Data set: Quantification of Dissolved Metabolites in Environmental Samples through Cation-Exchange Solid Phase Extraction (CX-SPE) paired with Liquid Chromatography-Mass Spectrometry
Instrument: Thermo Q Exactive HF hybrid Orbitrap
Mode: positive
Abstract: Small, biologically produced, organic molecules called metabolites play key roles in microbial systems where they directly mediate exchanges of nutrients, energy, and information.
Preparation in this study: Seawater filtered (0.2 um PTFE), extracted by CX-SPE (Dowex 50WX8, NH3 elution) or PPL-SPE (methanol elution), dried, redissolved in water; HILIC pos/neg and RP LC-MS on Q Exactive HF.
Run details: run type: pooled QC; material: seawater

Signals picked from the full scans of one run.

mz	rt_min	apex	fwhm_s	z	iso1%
457.069	6.25	1.2e5	18	1	22
287.007	6.25	1.1e5	14	-	-
125.082	6.27	4.6e5	296	1	7
245.981	6.27	1.7e5	16	-	-
61.040	6.35	2.9e5	14	-	-
218.139	6.38	1.1e6	33	1	10
90.092	6.43	4.9e5	357	-	-
412.390	6.52	1.5e5	4	-	-
87.092	6.52	1.2e5	4	-	-
204.044	6.57	1.2e5	28	-	-
420.120	6.59	1.1e5	164	-	-
98.072	6.60	6.4e5	5	-	-
73.077	6.60	6.2e5	4	-	-
87.092	6.60	4.5e5	4	-	-
110.072	6.60	3.5e5	257	-	-
91.030	6.60	3.1e5	48	-	-
85.077	6.60	2.0e5	5	-	-
140.082	6.60	1.6e5	4	-	-
126.103	6.60	1.6e5	53	-	-
122.071	6.60	1.6e5	6	-	-
441.271	6.60	1.5e5	412	-	-
163.098	6.60	1.1e5	9	-	-
102.067	6.60	1.1e5	4	-	-
330.060	6.62	1.4e5	20	1	19
188.092	6.68	1.1e5	19	-	-
137.046	6.76	1.6e6	17	1	6
178.123	6.78	1.2e5	304	-	-
75.056	6.82	3.4e5	93	-	-
87.056	6.82	2.4e5	19	-	-
159.028	6.82	1.6e5	16	-	-
150.058	6.84	1.6e5	11	1	10
87.056	6.90	2.3e5	4	-	-
130.159	6.95	2.4e5	266	-	-
105.045	6.95	1.2e5	33	-	-
95.061	6.97	2.1e6	223	-	-
100.112	6.98	1.3e5	306	-	-
225.207	7.00	1.8e5	105	-	-
193.095	7.00	1.2e5	83	-	-
144.102	7.08	9.6e5	19	1	8
91.030	7.08	2.8e5	14	-	-
